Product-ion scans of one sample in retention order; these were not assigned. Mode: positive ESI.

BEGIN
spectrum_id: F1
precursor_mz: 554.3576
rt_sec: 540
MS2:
[554.356]=999
[144.072]=119
[552.332]=90
[551.361]=86
[260.161]=77
[522.839]=75
[466.794]=63
[360.062]=61
[499.052]=61
[188.097]=59
[552.368]=59
[374.847]=58
[166.086]=57
[324.680]=57
[479.762]=54
[542.797]=53
[261.126]=53
[226.940]=48
[520.754]=48
[538.366]=48
[506.809]=47
[395.425]=46
[496.190]=46
[281.158]=45
[436.897]=45
[368.898]=45
[470.812]=45
[471.784]=45
[478.008]=45
[510.784]=44
[351.799]=43
[488.779]=43
[158.956]=42
[274.173]=42
[490.337]=42
[537.416]=42
END

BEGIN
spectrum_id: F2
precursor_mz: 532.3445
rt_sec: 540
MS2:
[532.344]=999
[327.211]=84
[353.244]=73
[355.131]=70
[530.403]=68
[460.161]=67
[451.177]=66
[273.165]=65
[166.083]=61
[463.213]=61
[364.172]=60
[253.127]=58
[334.268]=58
[530.829]=58
[115.082]=56
[183.055]=56
[396.228]=56
[530.299]=56
[227.162]=54
[469.816]=53
[474.748]=51
[490.333]=51
[326.999]=50
[468.364]=50
[492.370]=49
[234.901]=46
[321.194]=45
[352.265]=45
[461.814]=45
[464.279]=44
[129.990]=43
[242.913]=43
[265.153]=43
[398.885]=43
END

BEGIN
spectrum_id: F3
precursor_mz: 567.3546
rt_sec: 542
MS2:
[277.168]=999
[327.150]=539
[279.180]=363
[532.338]=295
[226.948]=291
[244.164]=242
[278.173]=214
[329.167]=209
[532.849]=187
[280.187]=166
[273.192]=162
[533.350]=152
[330.167]=150
[328.160]=141
[260.327]=122
[178.905]=117
[272.194]=117
[133.101]=113
[158.961]=112
[171.031]=112
[533.853]=110
[539.345]=108
[564.611]=108
[300.221]=106
[150.131]=105
[151.867]=105
[300.877]=105
[291.218]=103
[390.835]=101
[427.301]=101
[458.775]=101
[301.231]=99
[315.202]=98
[64.904]=96
[132.062]=91
[149.056]=89
END

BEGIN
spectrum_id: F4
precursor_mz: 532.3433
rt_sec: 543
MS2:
[532.344]=999
[329.233]=140
[529.296]=129
[530.636]=127
[479.305]=116
[206.104]=114
[381.967]=114
[530.345]=110
[133.085]=109
[491.236]=109
[289.175]=107
[313.263]=107
[275.174]=105
[327.218]=105
[173.076]=103
[350.874]=99
[270.181]=97
[297.319]=97
[347.896]=97
[469.320]=90
[499.288]=90
[405.339]=88
[529.331]=88
[463.189]=86
[492.250]=86
[503.447]=86
[400.241]=84
[437.180]=84
[380.181]=82
[386.818]=82
[409.804]=82
[217.107]=80
[351.329]=80
[512.008]=80
[523.672]=80
[465.295]=79
END

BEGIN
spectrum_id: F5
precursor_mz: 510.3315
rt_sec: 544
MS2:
[510.333]=999
[285.271]=132
[341.229]=116
[507.350]=98
[173.079]=80
[322.259]=75
[149.153]=73
[336.761]=73
[311.259]=72
[331.253]=72
[439.337]=69
[304.286]=65
[331.760]=65
[470.303]=65
[250.168]=64
[116.946]=63
[507.441]=63
[371.865]=62
[233.067]=61
[345.264]=59
[494.380]=59
[471.179]=58
[203.059]=57
[362.213]=57
[135.112]=56
[254.087]=56
[499.323]=56
[384.396]=55
[507.391]=54
[286.275]=52
[322.754]=52
[359.217]=52
[508.274]=52
[263.930]=51
[302.157]=51
[439.300]=50
END

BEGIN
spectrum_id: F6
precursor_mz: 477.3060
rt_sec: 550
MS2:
[477.306]=999
[365.183]=773
[153.050]=671
[366.182]=196
[305.160]=143
[250.170]=88
[453.186]=88
[193.048]=83
[274.154]=82
[264.089]=81
[401.479]=81
[184.881]=79
[474.317]=78
[410.904]=76
[56.964]=75
[263.071]=75
[313.192]=75
[350.200]=75
[367.203]=75
[304.162]=72
[329.807]=72
[133.016]=71
[250.870]=71
[253.062]=71
[463.170]=71
[173.071]=69
[105.065]=68
[285.275]=68
[235.051]=66
[254.059]=66
[129.100]=65
[349.163]=65
[107.900]=64
[176.992]=64
[423.175]=64
[309.196]=62
END

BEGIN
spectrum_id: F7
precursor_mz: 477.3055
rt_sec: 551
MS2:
[477.308]=999
[153.050]=394
[253.058]=199
[365.185]=174
[294.189]=167
[341.226]=140
[273.108]=137
[475.342]=137
[251.182]=135
[249.231]=126
[171.055]=121
[452.141]=121
[258.050]=119
[307.146]=119
[415.339]=119
[250.169]=117
[292.146]=117
[329.717]=117
[468.975]=115
[475.259]=115
[237.107]=112
[337.115]=112
[369.128]=112
[384.119]=110
[211.085]=108
[255.068]=108
[260.160]=108
[155.062]=103
[193.048]=103
[342.873]=103
[413.141]=103
[241.047]=101
[266.840]=101
[254.204]=99
[330.859]=99
[470.463]=99
END

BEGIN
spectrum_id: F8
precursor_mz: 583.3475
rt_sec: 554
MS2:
[583.346]=999
[281.130]=424
[522.345]=308
[282.135]=223
[286.176]=142
[312.864]=119
[244.168]=116
[438.720]=116
[269.015]=111
[523.371]=108
[287.011]=106
[393.868]=106
[300.221]=104
[132.107]=103
[442.947]=103
[416.150]=101
[424.227]=101
[440.259]=101
[109.097]=99
[352.236]=99
[422.828]=99
[444.212]=99
[523.378]=99
[111.116]=98
[398.866]=98
[259.189]=96
[344.145]=96
[522.007]=93
[226.938]=91
[308.916]=91
[393.379]=91
[326.204]=90
[503.233]=90
[90.044]=88
[277.163]=88
[288.178]=88
END

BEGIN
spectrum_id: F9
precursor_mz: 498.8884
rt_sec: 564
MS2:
[226.945]=999
[158.960]=189
[155.144]=99
[227.944]=97
[305.200]=95
[360.311]=87
[230.106]=80
[272.064]=80
[495.411]=80
[242.151]=79
[461.297]=79
[415.258]=75
[362.955]=74
[496.810]=74
[212.081]=72
[482.332]=72
[204.028]=70
[497.311]=70
[386.844]=69
[496.282]=69
[390.841]=68
[85.932]=65
[120.954]=65
[466.781]=62
[226.859]=60
[362.841]=60
[273.204]=59
[497.361]=59
[324.139]=58
[368.866]=58
[459.317]=58
[291.018]=55
[366.895]=55
[496.300]=55
[399.354]=53
[181.876]=52
END

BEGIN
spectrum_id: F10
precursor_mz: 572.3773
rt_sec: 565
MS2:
[572.377]=999
[248.120]=222
[460.256]=206
[400.233]=131
[512.357]=95
[322.860]=92
[317.173]=73
[266.127]=65
[330.170]=62
[461.257]=61
[220.123]=57
[390.845]=55
[313.174]=53
[430.830]=52
[452.268]=49
[570.848]=47
[348.139]=45
[401.233]=45
[462.799]=44
[273.208]=43
[82.916]=42
[568.408]=42
[226.949]=41
[243.111]=41
[246.166]=41
[385.969]=41
[462.260]=40
[207.079]=40
[267.136]=40
[281.188]=40
[297.676]=40
[386.294]=39
[496.381]=39
[203.866]=38
[204.130]=38
[235.905]=37
END

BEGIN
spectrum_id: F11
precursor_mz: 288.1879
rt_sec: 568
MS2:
[288.186]=999
[175.058]=675
[186.050]=455
[286.171]=195
[146.056]=193
[188.066]=192
[176.058]=184
[187.051]=126
[147.061]=125
[215.092]=81
[262.137]=78
[274.154]=78
[263.258]=77
[144.060]=76
[161.011]=75
[216.093]=72
[187.092]=70
[152.200]=69
[174.050]=69
[188.969]=69
[241.232]=69
[106.859]=68
[189.075]=68
[214.949]=68
[178.809]=65
[282.935]=65
[200.931]=64
[201.074]=64
[200.062]=63
[242.238]=62
[121.048]=61
[134.058]=61
[159.056]=61
[171.935]=61
[177.066]=60
[215.767]=60
END

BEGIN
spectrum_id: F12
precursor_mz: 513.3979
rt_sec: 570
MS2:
[513.398]=999
[260.159]=194
[511.339]=180
[445.311]=129
[382.827]=122
[498.421]=117
[330.161]=104
[313.861]=86
[106.945]=83
[499.288]=83
[187.054]=82
[315.173]=79
[464.253]=79
[240.917]=77
[298.253]=77
[511.279]=77
[344.835]=76
[381.232]=75
[510.281]=75
[258.920]=73
[216.881]=72
[511.378]=72
[56.008]=70
[302.853]=69
[174.932]=68
[274.164]=68
[329.153]=68
[413.084]=68
[324.135]=66
[129.978]=65
[158.956]=65
[174.006]=63
[232.166]=62
[280.907]=62
[423.019]=62
[454.877]=62
END

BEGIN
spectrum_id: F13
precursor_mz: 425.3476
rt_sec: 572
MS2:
[425.347]=999
[361.840]=114
[222.895]=111
[241.909]=106
[385.177]=100
[220.931]=97
[377.065]=97
[240.915]=93
[360.839]=87
[397.143]=86
[174.004]=83
[320.857]=83
[283.708]=81
[325.268]=81
[300.876]=78
[223.909]=77
[49.027]=74
[169.026]=73
[90.973]=71
[238.936]=71
[123.075]=70
[285.251]=70
[423.179]=70
[184.881]=67
[385.223]=67
[136.987]=66
[222.925]=66
[294.858]=66
[383.180]=64
[400.364]=64
[409.261]=64
[244.201]=61
[355.780]=60
[288.911]=59
[355.127]=59
[97.096]=57
END

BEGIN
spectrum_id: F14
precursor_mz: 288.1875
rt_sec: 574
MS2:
[288.187]=999
[175.057]=654
[186.050]=541
[188.063]=511
[146.056]=361
[286.169]=341
[176.063]=174
[187.049]=138
[147.061]=136
[189.068]=91
[200.059]=86
[270.119]=86
[82.076]=83
[162.025]=83
[154.996]=76
[159.068]=76
[222.904]=74
[202.078]=71
[137.849]=70
[181.152]=70
[263.146]=68
[119.983]=67
[102.905]=66
[104.046]=66
[198.079]=66
[130.058]=65
[170.134]=65
[172.065]=65
[286.341]=65
[158.089]=63
[241.244]=63
[203.083]=62
[201.076]=61
[265.996]=61
[186.084]=60
[133.044]=58
END

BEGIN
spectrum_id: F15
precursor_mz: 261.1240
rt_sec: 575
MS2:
[175.058]=999
[147.061]=128
[188.066]=107
[176.060]=85
[148.069]=72
[158.059]=72
[190.075]=59
[261.124]=57
[103.854]=46
[224.132]=43
[146.057]=42
[175.998]=42
[130.058]=41
[132.123]=40
[216.088]=40
[138.067]=39
[161.039]=39
[177.066]=39
[187.048]=39
[108.944]=38
[189.075]=37
[241.996]=37
[174.050]=36
[189.932]=36
[172.055]=35
[239.740]=35
[68.982]=34
[109.048]=34
[115.855]=34
[162.051]=34
[160.152]=33
[203.086]=33
END

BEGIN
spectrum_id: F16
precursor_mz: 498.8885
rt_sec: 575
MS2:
[226.946]=999
[158.960]=936
[322.859]=319
[496.492]=188
[104.069]=174
[496.811]=161
[497.353]=153
[497.297]=137
[437.363]=131
[495.818]=131
[59.001]=125
[230.221]=117
[344.830]=117
[291.113]=113
[496.318]=109
[390.841]=107
[457.256]=105
[365.092]=103
[143.078]=101
[362.838]=99
[457.324]=99
[129.095]=95
[330.146]=95
[90.973]=93
[101.077]=91
[323.856]=91
[340.861]=91
[391.857]=91
[324.852]=89
[161.137]=85
[311.042]=83
[416.239]=77
[441.219]=77
[302.835]=73
[300.886]=71
[225.086]=69
END

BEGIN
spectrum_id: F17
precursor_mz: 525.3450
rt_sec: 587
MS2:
[313.172]=999
[285.142]=939
[525.341]=580
[286.145]=348
[314.175]=259
[263.191]=156
[315.169]=114
[284.131]=94
[287.140]=89
[235.162]=85
[264.194]=50
[300.877]=42
[150.954]=38
[186.157]=38
[229.262]=38
[214.131]=37
[252.871]=37
[271.185]=37
[136.073]=36
[243.087]=35
[115.995]=34
[190.780]=34
[398.877]=34
[430.832]=34
[87.062]=33
[99.078]=33
[184.147]=33
[190.915]=33
[221.117]=33
[234.731]=33
[127.161]=32
[303.154]=32
[361.721]=32
[274.171]=32
[315.824]=32
[523.403]=32
END

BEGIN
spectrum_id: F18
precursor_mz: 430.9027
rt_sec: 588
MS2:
[158.959]=999
[355.131]=188
[65.097]=180
[134.136]=172
[322.886]=169
[158.845]=161
[96.111]=158
[160.162]=142
[187.068]=142
[429.298]=142
[429.339]=142
[156.978]=139
[206.896]=139
[412.381]=139
[184.885]=136
[374.197]=136
[231.164]=134
[280.688]=131
[352.807]=131
[90.973]=128
[226.943]=126
[276.111]=126
[428.321]=126
[300.880]=115
[137.129]=109
[260.038]=109
[315.944]=109
[346.829]=106
[160.996]=104
[227.948]=104
[232.966]=101
[282.868]=98
[301.870]=96
[198.974]=52
END

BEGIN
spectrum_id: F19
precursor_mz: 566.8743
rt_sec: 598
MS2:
[226.945]=999
[158.959]=347
[227.949]=103
[390.850]=85
[156.065]=53
[60.018]=51
[228.946]=50
[430.906]=48
[74.971]=47
[267.035]=43
[270.181]=43
[96.029]=42
[305.246]=42
[351.303]=42
[455.304]=41
[225.194]=40
[495.787]=40
[240.976]=39
[244.164]=38
[242.916]=37
[255.243]=37
[289.192]=37
[173.074]=36
[251.175]=36
[261.094]=36
[460.797]=36
[550.097]=36
[565.351]=35
[312.274]=34
[256.235]=33
[261.158]=33
[311.150]=33
[316.213]=33
[329.171]=33
[453.783]=33
END

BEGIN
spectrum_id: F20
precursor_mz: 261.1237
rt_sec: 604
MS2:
[175.058]=999
[261.125]=185
[176.061]=183
[189.070]=145
[188.064]=116
[146.054]=110
[247.128]=109
[147.064]=81
[197.090]=76
[184.233]=59
[178.150]=57
[232.122]=55
[245.106]=55
[93.937]=54
[164.794]=52
[153.839]=52
[105.878]=50
[126.859]=49
[132.075]=49
[94.082]=48
[97.055]=48
[130.062]=48
[142.816]=48
[162.047]=48
[248.096]=48
[174.797]=47
[236.997]=47
[173.097]=46
[200.095]=45
[131.892]=44
[212.101]=44
[230.085]=44
[125.006]=44
[58.046]=43
[248.124]=43
[249.127]=43
END

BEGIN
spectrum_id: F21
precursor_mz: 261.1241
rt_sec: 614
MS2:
[175.058]=999
[188.064]=307
[147.064]=237
[146.055]=201
[176.059]=148
[162.047]=93
[234.106]=86
[189.073]=85
[248.143]=67
[176.027]=59
[247.128]=59
[58.047]=58
[47.015]=57
[190.072]=57
[133.049]=55
[59.002]=54
[134.055]=52
[141.056]=52
[177.058]=52
[236.810]=51
[113.091]=50
[57.978]=49
[200.255]=49
[163.052]=48
[242.145]=48
[258.712]=48
[50.992]=47
[127.108]=46
[159.056]=46
[216.094]=45
[186.052]=44
[246.120]=44
END

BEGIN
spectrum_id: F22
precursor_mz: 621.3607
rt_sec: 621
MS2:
[313.173]=999
[553.375]=780
[554.379]=296
[314.175]=147
[263.189]=83
[555.378]=83
[315.172]=73
[270.177]=31
[272.197]=30
[619.362]=25
[556.382]=24
[446.352]=24
[264.191]=20
END

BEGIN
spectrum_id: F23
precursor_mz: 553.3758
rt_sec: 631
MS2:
[313.172]=999
[553.375]=248
[314.174]=236
[263.192]=88
[315.172]=33
[264.196]=24
[312.162]=20
END

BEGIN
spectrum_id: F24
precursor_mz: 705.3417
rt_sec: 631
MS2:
[569.369]=999
[226.944]=418
[570.374]=409
[362.916]=161
[571.373]=110
[158.957]=86
[294.934]=52
[313.176]=47
[363.921]=36
[227.946]=35
[553.375]=33
[572.367]=32
[224.135]=29
[301.138]=28
[502.934]=28
[117.085]=27
[173.075]=26
[589.798]=26
[315.894]=25
[493.023]=25
[200.126]=24
[174.075]=24
[526.830]=24
[163.932]=24
[331.065]=23
[357.319]=22
[547.752]=22
[701.416]=22
[565.689]=22
[570.558]=22
[387.017]=22
[635.482]=22
[301.207]=21
[517.292]=21
[72.907]=21
[467.796]=21
END

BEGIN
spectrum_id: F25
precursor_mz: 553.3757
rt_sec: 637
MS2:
[313.172]=999
[553.375]=230
[314.175]=184
[263.191]=58
[315.169]=40
[551.340]=38
[550.602]=31
[216.916]=30
[226.947]=30
[551.408]=29
[264.186]=29
[230.928]=22
[182.012]=22
[268.135]=21
[551.611]=21
[329.029]=20
[498.968]=20
END

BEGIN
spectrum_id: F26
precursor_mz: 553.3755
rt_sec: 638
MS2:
[313.171]=999
[553.375]=203
[314.177]=162
[263.189]=67
[551.346]=48
[315.173]=38
[226.943]=37
[312.163]=35
[316.168]=34
[235.954]=28
[216.920]=27
[158.968]=26
[198.119]=25
[396.244]=23
[551.499]=23
[551.609]=23
[176.064]=23
[90.908]=22
[512.791]=22
[551.228]=22
[551.137]=21
[260.152]=21
[278.240]=20
[315.106]=20
END

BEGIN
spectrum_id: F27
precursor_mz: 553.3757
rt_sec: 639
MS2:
[313.172]=999
[314.175]=248
[553.377]=226
[263.191]=95
[315.176]=81
[264.192]=60
[551.618]=50
[256.173]=47
[216.922]=46
[79.932]=41
[297.175]=40
[530.348]=37
[517.314]=35
[551.341]=35
[249.222]=34
[296.192]=33
[388.772]=32
[551.377]=32
[182.109]=32
[271.162]=32
[492.939]=31
[239.225]=31
[233.176]=29
[234.944]=29
[513.381]=29
[357.165]=29
[551.249]=29
[197.967]=27
[509.809]=27
[243.201]=27
[243.297]=27
[286.172]=26
[385.177]=26
[260.153]=25
[521.471]=25
[551.478]=25
END

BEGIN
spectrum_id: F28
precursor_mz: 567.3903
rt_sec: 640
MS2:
[226.945]=999
[158.960]=427
[313.172]=265
[327.188]=202
[227.950]=105
[567.390]=90
[90.971]=62
[300.186]=55
[270.178]=53
[314.179]=51
[328.189]=43
[216.120]=41
[197.118]=41
[111.116]=40
[129.983]=40
[277.205]=39
[522.616]=39
[536.301]=38
[272.161]=36
[362.932]=36
[156.983]=36
[139.973]=34
[181.018]=33
[274.164]=33
[271.185]=33
[282.276]=33
[347.184]=32
[439.212]=32
[126.165]=31
[192.863]=31
[366.890]=31
[491.787]=31
[228.948]=31
[412.837]=31
[148.983]=30
[230.916]=30
END

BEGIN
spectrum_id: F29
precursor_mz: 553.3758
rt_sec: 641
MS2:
[313.172]=999
[553.372]=326
[314.175]=104
[263.190]=99
[312.170]=73
[315.169]=63
[551.344]=63
[216.915]=51
[226.942]=41
[550.615]=39
[181.018]=35
[182.018]=33
[551.436]=33
[297.167]=32
[260.160]=31
[331.195]=30
[519.828]=30
[532.039]=30
[209.073]=30
[272.133]=30
[258.315]=29
[354.183]=29
[172.073]=29
[217.072]=28
[316.171]=28
[335.856]=28
[385.188]=27
[458.844]=27
[462.943]=27
[102.956]=27
[233.741]=27
[252.223]=27
[254.791]=27
[275.999]=27
[291.008]=27
[197.962]=26
END

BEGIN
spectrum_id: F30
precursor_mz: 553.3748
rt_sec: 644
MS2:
[313.172]=999
[553.375]=344
[263.190]=225
[314.175]=198
[315.168]=158
[551.341]=91
[354.187]=66
[256.057]=64
[237.285]=61
[218.213]=59
[551.581]=59
[226.942]=58
[372.932]=58
[50.919]=57
[216.913]=54
[231.073]=54
[550.621]=54
[153.085]=53
[525.699]=53
[545.948]=53
[263.278]=52
[296.185]=52
[70.077]=51
[550.320]=50
[158.957]=49
[188.925]=49
[258.142]=49
[298.218]=48
[304.867]=48
[550.435]=48
[246.135]=47
[512.323]=47
[292.931]=46
[165.847]=45
[222.165]=45
[260.160]=45
END

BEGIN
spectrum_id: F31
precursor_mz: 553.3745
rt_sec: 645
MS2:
[313.173]=999
[314.174]=236
[553.374]=234
[260.155]=85
[226.944]=80
[296.192]=79
[263.187]=77
[551.332]=73
[315.166]=69
[166.121]=68
[298.208]=65
[313.055]=63
[551.600]=62
[260.901]=61
[88.022]=55
[551.371]=54
[264.185]=53
[385.192]=52
[518.740]=52
[288.188]=51
[146.103]=50
[412.846]=50
[137.131]=49
[313.263]=49
[269.168]=48
[478.817]=46
[199.128]=45
[293.995]=44
[398.869]=44
[489.963]=44
[106.947]=43
[288.965]=43
[274.184]=42
[411.408]=42
[313.228]=41
[352.878]=39
END

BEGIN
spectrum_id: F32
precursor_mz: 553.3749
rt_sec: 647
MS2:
[313.172]=999
[314.174]=275
[553.375]=223
[551.346]=175
[263.194]=174
[550.608]=150
[315.179]=139
[298.205]=116
[230.916]=101
[82.896]=84
[502.885]=84
[517.292]=83
[226.941]=82
[297.202]=78
[265.198]=72
[296.186]=71
[445.999]=71
[219.175]=70
[258.146]=70
[367.124]=70
[536.425]=70
[90.975]=67
[382.324]=67
[390.845]=67
[158.962]=66
[194.976]=66
[247.050]=66
[264.195]=64
[282.065]=64
[383.270]=62
[294.203]=60
[311.751]=60
[434.166]=60
[214.955]=59
[312.875]=58
[252.979]=56
END

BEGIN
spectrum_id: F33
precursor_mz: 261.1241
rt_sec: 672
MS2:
[175.058]=999
[261.124]=224
[104.046]=139
[188.065]=135
[147.067]=127
[176.063]=127
[134.051]=112
[248.122]=107
[146.055]=102
[189.073]=96
[187.961]=94
[150.815]=84
[190.083]=77
[139.839]=73
[214.046]=72
[259.128]=71
[84.926]=68
[118.061]=67
[177.061]=67
[150.976]=66
[133.046]=65
[177.121]=64
[108.080]=62
[158.065]=62
[161.183]=62
[178.060]=61
[247.094]=61
[187.057]=59
[247.119]=59
[258.139]=57
[150.956]=56
[161.041]=54
[186.044]=54
END

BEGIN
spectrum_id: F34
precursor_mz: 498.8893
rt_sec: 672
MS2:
[226.945]=999
[158.959]=903
[86.925]=84
[497.322]=80
[179.019]=75
[227.945]=73
[365.206]=65
[439.212]=62
[467.301]=61
[332.228]=60
[363.133]=60
[254.731]=59
[228.937]=56
[203.060]=55
[298.909]=54
[496.330]=54
[230.921]=53
[228.958]=51
[482.323]=50
[57.001]=49
[90.982]=49
[496.809]=49
[107.920]=48
[360.217]=48
[97.982]=45
[159.963]=45
[258.130]=45
[375.105]=45
[217.107]=44
[343.142]=44
[156.983]=43
[496.385]=43
[496.476]=40
[457.273]=38
[496.771]=38
END

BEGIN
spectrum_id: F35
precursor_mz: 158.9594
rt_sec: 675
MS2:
[145.073]=999
[146.079]=617
[130.058]=227
[104.053]=127
[144.070]=121
[131.058]=117
[106.059]=115
[114.026]=115
[130.898]=112
[143.068]=110
[132.069]=108
[105.041]=104
[117.053]=104
[157.087]=104
[120.077]=102
[141.049]=95
[119.054]=78
[91.047]=74
[148.023]=66
[144.088]=40
END

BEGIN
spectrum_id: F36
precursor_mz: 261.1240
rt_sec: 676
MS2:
[175.057]=999
[176.063]=208
[188.064]=186
[147.065]=140
[245.110]=110
[133.053]=88
[87.116]=83
[148.069]=80
[158.054]=72
[176.141]=71
[189.070]=69
[111.013]=64
[146.053]=64
[259.189]=64
[172.073]=62
[190.078]=62
[249.118]=62
[130.060]=61
[188.083]=61
[230.091]=60
[130.124]=59
[207.907]=59
[233.106]=59
[177.058]=55
[105.033]=54
[248.118]=53
END

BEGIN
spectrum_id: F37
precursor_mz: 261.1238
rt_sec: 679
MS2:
[175.057]=999
[176.061]=232
[188.066]=191
[147.060]=125
[146.055]=115
[189.073]=83
[259.130]=80
[78.049]=76
[134.060]=75
[168.992]=72
[93.868]=70
[62.071]=68
[90.070]=68
[158.060]=68
[248.124]=66
[177.063]=62
[162.047]=61
[170.054]=61
[198.766]=61
[244.105]=61
[55.042]=60
[108.969]=59
[145.909]=59
[248.042]=59
[230.109]=58
[117.053]=57
[188.092]=56
[209.822]=55
[220.095]=54
[239.004]=54
[246.997]=53
[174.048]=52
[202.081]=49
[259.111]=47
END

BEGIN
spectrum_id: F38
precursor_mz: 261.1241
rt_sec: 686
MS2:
[175.058]=999
[176.062]=429
[188.067]=364
[247.115]=239
[261.126]=231
[189.073]=221
[249.124]=194
[147.063]=180
[55.029]=166
[237.294]=141
[193.090]=129
[174.994]=127
[248.132]=127
[190.078]=123
[153.888]=116
[257.070]=116
[158.057]=114
[79.951]=112
[100.871]=112
[108.148]=112
[203.105]=106
[247.094]=106
[90.102]=104
[177.066]=104
[234.106]=104
[117.055]=102
[167.064]=100
[231.082]=100
[141.171]=98
[184.106]=98
[246.113]=96
[235.237]=94
END

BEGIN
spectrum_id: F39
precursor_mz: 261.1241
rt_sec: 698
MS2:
[175.057]=999
[261.123]=290
[176.061]=240
[147.067]=139
[189.069]=114
[248.120]=101
[73.976]=78
[207.099]=74
[105.973]=72
[187.051]=71
[193.969]=71
[190.083]=69
[45.918]=68
[91.030]=66
[163.161]=63
[146.058]=61
[201.112]=61
[164.146]=60
[247.125]=60
[250.020]=59
[137.103]=58
[219.101]=58
[134.055]=57
[96.959]=52
[133.954]=52
[169.181]=49
[259.169]=49
[70.887]=47
[133.049]=47
[165.026]=47
[177.061]=47
[221.884]=47
[259.118]=47
[245.106]=46
[174.976]=45
[148.159]=44
END

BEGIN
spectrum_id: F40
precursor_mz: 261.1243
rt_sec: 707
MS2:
[175.056]=999
[261.124]=310
[188.066]=207
[147.062]=127
[146.056]=116
[176.063]=88
[234.121]=76
[247.115]=76
[133.049]=74
[148.065]=74
[187.953]=70
[104.038]=69
[177.061]=69
[189.068]=69
[77.099]=68
[230.097]=65
[161.040]=61
[202.078]=58
[232.105]=58
[130.060]=56
[155.164]=55
[231.088]=55
[93.999]=54
[246.110]=54
[205.100]=51
[214.215]=51
[149.866]=49
[118.948]=48
[121.057]=47
[241.263]=47
[122.044]=44
[186.057]=44
[248.121]=44
END

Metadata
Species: Pseudomonas aeruginosa
Instrument: maXis
Method: maXis
Extract: crude extract
Strain: clinical isolate
Project: Pseudomonas aeruginosa clinic isolates crude extraction Dataset
